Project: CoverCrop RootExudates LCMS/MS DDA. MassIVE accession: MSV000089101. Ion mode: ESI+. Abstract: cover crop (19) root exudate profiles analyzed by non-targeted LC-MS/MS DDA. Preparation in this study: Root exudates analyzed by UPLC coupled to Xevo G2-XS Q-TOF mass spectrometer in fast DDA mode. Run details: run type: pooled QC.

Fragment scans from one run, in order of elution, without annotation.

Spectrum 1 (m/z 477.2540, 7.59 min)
strong (>30%): 437.193 437.215 477.253
medium (5-30%): 175.984 329.139 366.205 391.099 392.283 399.092 431.242

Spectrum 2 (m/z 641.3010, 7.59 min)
strong (>30%): 323.277 369.204 641.302
medium (5-30%): 153.056 176.031 240.231 311.090 453.252 556.133 599.195

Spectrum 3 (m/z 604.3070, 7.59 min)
strong (>30%): 604.316
medium (5-30%): 298.158 449.237 517.257 519.141
weak (<5%): 266.116 269.223 394.247 502.748 590.622

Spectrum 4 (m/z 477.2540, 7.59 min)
strong (>30%): 198.111 249.034 391.197 436.217 437.193 437.206
medium (5-30%): 151.068 265.121 316.136 377.141

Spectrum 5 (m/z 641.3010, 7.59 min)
strong (>30%): 203.086 240.209 351.187 369.195 560.102 575.371 579.195 595.081 597.327 601.280

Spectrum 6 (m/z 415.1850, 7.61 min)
strong (>30%): 119.086
medium (5-30%): 120.089 220.119 286.165 320.170 353.364 357.223 361.129 379.235 398.318

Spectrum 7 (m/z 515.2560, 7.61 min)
strong (>30%): 165.028 248.122 248.191 342.122 353.207 416.263 436.158 462.340 498.404 507.271

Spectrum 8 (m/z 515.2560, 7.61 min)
strong (>30%): 136.077 224.097 345.107 411.183 430.955 438.206 441.759 497.267 507.769 515.256

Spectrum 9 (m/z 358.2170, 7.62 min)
strong (>30%): 69.073 115.082 129.029 233.158 259.147 270.090 277.186 291.082 317.208 358.221

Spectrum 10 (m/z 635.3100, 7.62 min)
strong (>30%): 157.106 313.188 323.854 391.211 456.175 480.194 507.231 555.880 591.110 627.308

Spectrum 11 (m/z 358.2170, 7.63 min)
strong (>30%): 235.108 256.185 259.139 259.150 260.244 271.175 282.156 296.251 299.101
medium (5-30%): 123.083

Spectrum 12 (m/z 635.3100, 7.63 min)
strong (>30%): 416.211 601.333 635.301
medium (5-30%): 207.076 269.132 395.220 427.338 576.289 582.327 630.647

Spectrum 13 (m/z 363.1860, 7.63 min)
strong (>30%): 322.178
medium (5-30%): 139.022 169.152 187.162 270.716 305.148 305.192 322.195 323.156 323.182

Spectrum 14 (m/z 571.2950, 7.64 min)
strong (>30%): 171.102 213.075 213.100 240.120 549.294
medium (5-30%): 213.117 399.077 470.349 512.239 535.293

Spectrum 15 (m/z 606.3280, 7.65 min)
strong (>30%): 171.113 277.156 323.122 401.210 572.307 606.332
medium (5-30%): 227.116 227.134 563.284 564.972

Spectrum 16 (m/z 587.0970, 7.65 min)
strong (>30%): 193.054 207.071 215.029 215.043 229.048 229.060 421.075
medium (5-30%): 265.112 341.065 479.656

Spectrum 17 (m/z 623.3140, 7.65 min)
strong (>30%): 233.033 366.151 468.279 495.245 503.278 578.068 586.086 595.812 597.320 607.317

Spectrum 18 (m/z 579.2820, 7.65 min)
strong (>30%): 198.108 277.216 561.166
medium (5-30%): 148.108 218.072 341.204 419.268 517.416 533.196 539.454

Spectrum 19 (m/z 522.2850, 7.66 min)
strong (>30%): 123.092 224.204 252.199 370.162 378.236 421.235 423.219 480.253 482.772 522.292

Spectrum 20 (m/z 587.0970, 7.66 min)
strong (>30%): 207.071 215.035 229.049 282.193 399.125
medium (5-30%): 149.026 394.018 399.105 405.076 579.455

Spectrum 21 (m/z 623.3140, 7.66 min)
strong (>30%): 151.084 173.131 257.126 338.215 339.172 393.104 422.913 547.758 567.903 597.328

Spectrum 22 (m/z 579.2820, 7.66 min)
strong (>30%): 95.093 239.140 268.103 269.127 473.143 481.213 533.164 535.238 563.229 570.296

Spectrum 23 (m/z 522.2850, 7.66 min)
strong (>30%): 133.093 235.190 252.194 252.204 417.414 418.220 456.162 477.338 500.275 505.212

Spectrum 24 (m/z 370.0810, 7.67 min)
strong (>30%): 150.071 207.100 211.043 212.163 236.112 273.250 283.131 329.127 329.138 330.233

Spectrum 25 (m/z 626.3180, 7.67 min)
strong (>30%): 226.959 256.107 311.088 392.063 399.029 434.122 483.169 541.377 592.236 597.305

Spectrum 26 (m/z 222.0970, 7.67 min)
strong (>30%): 207.109 207.118 208.096 208.110
medium (5-30%): 95.024 96.088 137.019 147.085 179.090 194.096

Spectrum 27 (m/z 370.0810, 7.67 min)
strong (>30%): 329.134 330.145
medium (5-30%): 225.055 252.157 261.120 263.164 271.149 277.088 311.128 329.151

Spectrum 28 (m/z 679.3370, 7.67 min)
strong (>30%): 203.075 293.164 419.152 482.163 535.671 563.275 579.455 621.341 623.306 646.331

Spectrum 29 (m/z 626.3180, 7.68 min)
strong (>30%): 626.326
medium (5-30%): 189.015 285.126 321.208 325.946 539.760 540.160 556.743 585.310 598.797

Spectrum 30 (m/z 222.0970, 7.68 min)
strong (>30%): 207.101 208.121
medium (5-30%): 97.978 115.056 131.059 140.073 148.998 177.996 206.110 208.107

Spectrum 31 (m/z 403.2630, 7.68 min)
strong (>30%): 267.151 269.114 277.141 305.070 305.278 345.071 363.215 372.195 387.134 403.261

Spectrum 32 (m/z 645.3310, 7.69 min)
strong (>30%): 300.132 323.165 344.115 443.271 492.341 567.341 595.760 635.251 636.353
medium (5-30%): 568.883

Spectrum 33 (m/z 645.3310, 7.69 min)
strong (>30%): 139.085 199.119 245.120 364.193 616.826
medium (5-30%): 133.088 494.154 604.022 605.358 636.293

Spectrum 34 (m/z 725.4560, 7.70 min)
strong (>30%): 725.466
weak (<5%): 173.084 239.150 265.070 335.189 433.225 496.246 593.040 593.299 653.340

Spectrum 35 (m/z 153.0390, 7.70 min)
strong (>30%): 126.047 126.961 127.062 151.050 151.061
medium (5-30%): 91.057 110.059 126.951 139.061 150.057

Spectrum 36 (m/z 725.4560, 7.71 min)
strong (>30%): 725.465
medium (5-30%): 606.464
weak (<5%): 123.085 258.159 261.091 341.260 351.691 528.313 595.222 660.334

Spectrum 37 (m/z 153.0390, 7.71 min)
strong (>30%): 127.058 151.051
medium (5-30%): 99.941 100.959 101.942 111.087 115.049 126.955 126.970 127.050

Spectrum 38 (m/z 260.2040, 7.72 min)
strong (>30%): 105.033 105.038 133.087 135.125 137.044 147.099 215.104 216.184 245.130 246.128

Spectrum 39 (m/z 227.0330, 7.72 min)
strong (>30%): 124.022
medium (5-30%): 80.049 92.051 93.056 109.012 118.054 149.018 194.084
weak (<5%): 150.024

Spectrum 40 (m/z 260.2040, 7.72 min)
strong (>30%): 105.034 133.089 146.097 244.113 245.116
medium (5-30%): 77.039 133.094 160.117 203.084 245.127

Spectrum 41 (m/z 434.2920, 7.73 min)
strong (>30%): 121.045 149.030 263.124 291.130 310.250 391.216 393.195 417.280 418.361 418.379

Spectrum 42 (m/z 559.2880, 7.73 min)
strong (>30%): 133.087 243.180 286.134 302.076 361.692 380.278 391.114 541.285 546.140
medium (5-30%): 499.270

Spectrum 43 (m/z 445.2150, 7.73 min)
strong (>30%): 319.131 319.142 319.154
medium (5-30%): 146.066 283.109 311.100 368.280 387.231 399.098 413.173

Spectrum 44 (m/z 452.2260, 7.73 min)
strong (>30%): 244.051 244.061
medium (5-30%): 132.081 149.030 187.074 189.165 207.072 219.184 271.067 416.177

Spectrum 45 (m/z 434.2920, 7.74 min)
strong (>30%): 141.151 143.091 201.167 242.108 242.162 336.185 347.273 373.274 376.233 393.237

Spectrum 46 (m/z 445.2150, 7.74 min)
strong (>30%): 319.137 387.221 445.213
medium (5-30%): 131.089 151.074 253.185 346.222 404.230 405.179 407.407

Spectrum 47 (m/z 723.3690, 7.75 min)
strong (>30%): 723.375
medium (5-30%): 419.240 477.204 557.313
weak (<5%): 291.140 530.141 661.058 681.364 706.267 717.582

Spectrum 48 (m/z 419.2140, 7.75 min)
strong (>30%): 112.115 189.100 275.190 277.139 281.218 346.263 357.239 379.194 401.298 402.271

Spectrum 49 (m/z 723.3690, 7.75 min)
strong (>30%): 723.376
medium (5-30%): 175.102 187.133 285.125 425.216 450.255 453.281 495.135 534.310 562.781

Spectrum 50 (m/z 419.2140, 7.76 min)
strong (>30%): 101.114 168.155 214.958 254.214 266.037 294.881 317.211 320.201 331.222 379.189

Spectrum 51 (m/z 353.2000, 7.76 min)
strong (>30%): 313.143
medium (5-30%): 69.072 111.046 123.043 123.089 164.146 265.145 279.160 285.690 314.140

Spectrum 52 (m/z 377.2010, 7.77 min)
strong (>30%): 249.187 289.225 377.205
medium (5-30%): 123.081 144.071 221.153 277.122 300.163 337.153 359.218

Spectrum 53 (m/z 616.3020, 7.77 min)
strong (>30%): 112.112 127.081 227.134 239.159 316.097 328.155 350.212 447.150 464.045 580.257

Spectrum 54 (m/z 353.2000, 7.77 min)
strong (>30%): 313.142
medium (5-30%): 121.104 141.957 169.052 197.139 266.086 269.132 277.325 279.156 353.197

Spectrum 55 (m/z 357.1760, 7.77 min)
strong (>30%): 91.060 107.078 139.011 174.063 176.033 220.137 223.047 260.134 288.986 314.232

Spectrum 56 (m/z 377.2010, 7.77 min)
strong (>30%): 137.058 142.081 168.075 188.151 237.110 295.290 322.133 334.298 341.213 360.256

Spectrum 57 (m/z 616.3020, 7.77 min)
strong (>30%): 185.113 337.241 429.265 483.143 561.237 572.349 576.175 579.888 582.333 616.301

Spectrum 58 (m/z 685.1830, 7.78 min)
strong (>30%): 453.114 454.122 685.180
medium (5-30%): 102.072 133.090 229.047 258.289 358.145 439.302 662.914

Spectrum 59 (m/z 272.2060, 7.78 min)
strong (>30%): 119.059 149.074 181.110 186.145 189.116 228.185 230.134 230.183 231.138 243.203

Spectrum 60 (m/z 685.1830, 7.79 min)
strong (>30%): 171.136 453.111 564.937 685.177
medium (5-30%): 229.044 229.056 361.181 414.120 453.140 516.233

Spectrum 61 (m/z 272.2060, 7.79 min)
strong (>30%): 186.133 202.076 213.171 229.179 256.213 257.135
medium (5-30%): 91.059 228.112 230.193 254.206

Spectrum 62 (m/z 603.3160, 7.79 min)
strong (>30%): 131.108 157.051 265.095 276.147 318.001 327.200 363.106 543.241 586.407 592.047

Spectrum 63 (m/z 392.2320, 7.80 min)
strong (>30%): 135.082 157.103 222.178 222.190 228.078 229.055 245.198 249.188 311.196 388.299

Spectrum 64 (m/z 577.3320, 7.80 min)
strong (>30%): 252.200 277.122 277.247 460.246 492.040 496.236 518.410 519.331 537.269
medium (5-30%): 129.081

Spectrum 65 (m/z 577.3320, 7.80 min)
strong (>30%): 568.301 577.324
medium (5-30%): 207.061 258.284 412.298 425.870 483.985 531.296 565.259 570.320

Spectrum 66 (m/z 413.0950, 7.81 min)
strong (>30%): 149.024 189.064 289.109 289.123 290.123 291.105 297.047 355.085
medium (5-30%): 291.131 297.033

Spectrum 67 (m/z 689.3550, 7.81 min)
strong (>30%): 199.084 295.132 300.141 419.227 554.372 610.814 613.260 625.290 641.294 671.377

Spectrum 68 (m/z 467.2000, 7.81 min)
strong (>30%): 100.112 171.136 223.076 225.088 304.066 311.155 382.167 426.241 449.163 453.255

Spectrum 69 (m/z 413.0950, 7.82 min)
strong (>30%): 290.119 297.039
medium (5-30%): 149.021 189.051 189.065 289.114 289.126 291.119 297.056 355.086

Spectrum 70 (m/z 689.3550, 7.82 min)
strong (>30%): 689.347
medium (5-30%): 296.129 522.343 535.255 572.355 590.333 651.353 660.843 671.369 680.372

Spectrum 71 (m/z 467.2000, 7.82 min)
strong (>30%): 151.152 158.055 187.080 197.095 294.275 295.137 337.153 337.214 340.127 419.312

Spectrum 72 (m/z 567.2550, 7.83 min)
strong (>30%): 295.131
medium (5-30%): 257.237 265.107 277.114 296.128 476.399
weak (<5%): 375.183

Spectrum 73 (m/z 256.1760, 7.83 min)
strong (>30%): 185.117 185.126 199.133 225.083
medium (5-30%): 184.116 186.129 199.145 200.141 238.158 240.095

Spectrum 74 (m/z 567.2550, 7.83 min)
strong (>30%): 295.132 567.262
medium (5-30%): 206.103 296.145 297.170
weak (<5%): 303.177 527.179

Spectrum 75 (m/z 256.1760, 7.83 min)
strong (>30%): 185.123
medium (5-30%): 171.112 184.110 186.124 186.132 198.125 210.121 225.075 229.118 240.098

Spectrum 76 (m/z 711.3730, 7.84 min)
strong (>30%): 711.380
medium (5-30%): 155.095 256.874 269.135 462.243 616.324 628.997 666.306 673.817
weak (<5%): 643.973

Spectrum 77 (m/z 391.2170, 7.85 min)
strong (>30%): 145.111 215.121 240.105 291.243 292.156 293.087 333.206 335.167 391.214
medium (5-30%): 204.992

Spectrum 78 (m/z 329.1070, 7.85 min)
strong (>30%): 85.047 95.088 111.027 133.070 148.131 214.998 248.122 256.171 288.190 296.246

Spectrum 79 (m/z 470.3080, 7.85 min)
strong (>30%): 171.139
medium (5-30%): 109.100 169.130 171.151 172.141 208.077 337.149 388.180 452.327 470.304

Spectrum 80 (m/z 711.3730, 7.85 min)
strong (>30%): 278.074 315.155 329.131 556.310 630.393 631.105 671.338 683.373 693.293 707.447

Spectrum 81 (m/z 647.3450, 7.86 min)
strong (>30%): 135.086 139.037 199.089 334.186 341.211 389.185 451.305 597.776 606.995 626.873

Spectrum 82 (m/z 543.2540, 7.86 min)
strong (>30%): 113.118 147.124 308.913 371.166 514.261 525.308 534.785
medium (5-30%): 171.059 444.232 455.199

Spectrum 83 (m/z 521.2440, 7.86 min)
strong (>30%): 135.085 195.032 230.124 243.144 293.747 366.214 472.316 490.237 492.249 492.757

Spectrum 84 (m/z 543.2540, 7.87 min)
strong (>30%): 111.084 178.062 299.134 363.117 373.225 388.181 455.316 461.650 474.250 482.171

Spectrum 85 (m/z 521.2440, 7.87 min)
strong (>30%): 267.134 381.105 397.707 442.141 462.931 492.745 512.257 513.270
medium (5-30%): 175.125 434.205

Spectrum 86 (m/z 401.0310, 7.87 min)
strong (>30%): 113.101 207.003 219.102 255.108 263.100 273.140 273.152 274.157 357.251 361.200

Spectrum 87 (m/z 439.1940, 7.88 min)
strong (>30%): 121.098 134.089 147.081 149.022 176.040 180.076 255.252 272.222 299.096 403.295

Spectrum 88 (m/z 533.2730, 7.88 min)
strong (>30%): 239.161 310.109 345.124 345.277 387.105 390.201 395.293 407.199 413.223 452.021

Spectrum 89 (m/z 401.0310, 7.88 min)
strong (>30%): 193.140 273.157 342.185 360.230
medium (5-30%): 179.145 233.159 335.104 339.127 360.195 361.214

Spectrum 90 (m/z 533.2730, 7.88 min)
strong (>30%): 135.057 167.128 227.131 286.186 331.196 389.167 393.148 444.192 453.259 493.240

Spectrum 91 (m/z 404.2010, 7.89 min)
strong (>30%): 203.107 235.139 263.129
medium (5-30%): 147.126 204.119 231.102 235.129 245.114 264.131 267.166

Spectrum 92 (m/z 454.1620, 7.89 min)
strong (>30%): 230.117 336.084
medium (5-30%): 149.019 149.028 188.072 207.063 207.073 230.128 288.163 337.094

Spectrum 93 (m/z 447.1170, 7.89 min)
strong (>30%): 267.167 267.183 349.249
medium (5-30%): 135.050 163.115 191.094 224.205 279.112 429.279 430.334

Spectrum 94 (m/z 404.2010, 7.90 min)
strong (>30%): 203.108 235.128 263.128 263.138
medium (5-30%): 175.109 204.118 231.102 235.143 267.155 295.158

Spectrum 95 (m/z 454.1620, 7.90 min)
strong (>30%): 149.025 218.142 230.124 231.125 288.162 336.091
medium (5-30%): 207.063 230.112 336.079 337.097

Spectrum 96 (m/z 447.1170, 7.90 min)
strong (>30%): 267.166 267.176 349.247
medium (5-30%): 101.075 123.121 168.065 325.102 355.186 407.187 412.176

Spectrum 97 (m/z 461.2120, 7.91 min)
strong (>30%): 152.044 202.960 207.133 233.132 339.107 339.679 379.100 379.180 410.214 433.708

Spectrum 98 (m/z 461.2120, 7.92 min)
strong (>30%): 120.077 225.121 295.183 301.183 347.169 376.220 410.202 410.704 418.308 445.280

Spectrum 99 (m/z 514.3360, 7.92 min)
strong (>30%): 171.139 171.149
medium (5-30%): 172.147 287.143 296.137 327.210 361.288 381.202 433.154 506.292

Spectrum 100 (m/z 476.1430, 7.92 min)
strong (>30%): 188.154 207.068 229.041 252.117 288.164 294.149 352.153 367.198 435.241 436.268

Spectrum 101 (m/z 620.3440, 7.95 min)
strong (>30%): 144.086 375.272 397.224 415.233 549.310 620.349
medium (5-30%): 207.196 303.152 415.211 585.320

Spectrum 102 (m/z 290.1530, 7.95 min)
strong (>30%): 107.092 121.108 165.081 174.090 204.109 206.188 208.091 210.122 232.143 272.263

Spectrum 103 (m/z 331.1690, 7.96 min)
strong (>30%): 167.046 249.125
medium (5-30%): 178.092 178.139 232.097
weak (<5%): 149.027 186.120 214.083

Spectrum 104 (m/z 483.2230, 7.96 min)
strong (>30%): 101.061
medium (5-30%): 117.091 159.106 182.108 183.131 361.181 379.249 384.657 402.146 423.239

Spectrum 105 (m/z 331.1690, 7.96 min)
strong (>30%): 249.124
medium (5-30%): 167.048 196.105 232.094 234.114 250.125 250.136
weak (<5%): 139.051 232.106

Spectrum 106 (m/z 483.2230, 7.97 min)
strong (>30%): 101.060
medium (5-30%): 110.042 111.076 129.020 209.076 312.172 366.161 375.110 389.103 393.202

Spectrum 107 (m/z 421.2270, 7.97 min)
strong (>30%): 183.143 380.198 403.298 421.230
medium (5-30%): 145.995 149.028 230.156 231.172 318.088 363.254

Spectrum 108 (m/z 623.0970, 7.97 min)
strong (>30%): 149.023 207.067 229.051
medium (5-30%): 171.007 207.076 399.058 435.113 458.093 588.382 605.198

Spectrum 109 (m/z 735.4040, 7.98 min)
strong (>30%): 735.413
weak (<5%): 207.070 437.201 438.214 449.108 468.191 482.921 528.934 616.898 635.460

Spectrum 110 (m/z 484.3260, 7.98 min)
strong (>30%): 101.055 101.061
medium (5-30%): 149.031 183.079 239.155 322.248 344.138 380.133 439.256 466.304

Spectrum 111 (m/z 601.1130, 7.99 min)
strong (>30%): 229.047
medium (5-30%): 149.023 207.065 230.051 435.107
weak (<5%): 171.006 413.123

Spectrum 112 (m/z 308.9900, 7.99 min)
strong (>30%): 119.082 149.139 153.106 207.108 225.087 227.160 230.104 252.177 254.189 291.192

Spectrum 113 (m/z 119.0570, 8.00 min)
strong (>30%): 77.040 91.053
medium (5-30%): 65.041 65.046 78.047 104.059 104.069 105.065 115.051
weak (<5%): 117.079

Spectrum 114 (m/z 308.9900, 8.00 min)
strong (>30%): 111.040 119.079 136.082 169.132 221.976 227.173 231.114 249.154 249.186 292.207

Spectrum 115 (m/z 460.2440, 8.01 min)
strong (>30%): 119.086 135.081 418.959
medium (5-30%): 159.091 260.214 279.258 337.715 378.151 419.195 443.196

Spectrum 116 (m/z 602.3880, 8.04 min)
strong (>30%): 171.141
medium (5-30%): 133.090 213.118 215.173 371.214 376.240 461.263 497.702 539.261 558.750

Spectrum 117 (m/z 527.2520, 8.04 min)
strong (>30%): 135.087 199.138 200.151 257.139 265.208 336.939 404.698 439.330 441.179 509.337

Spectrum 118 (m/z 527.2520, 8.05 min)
strong (>30%): 476.238 527.255
medium (5-30%): 173.105 326.096 346.072 378.123 404.959 469.236 483.265 510.266
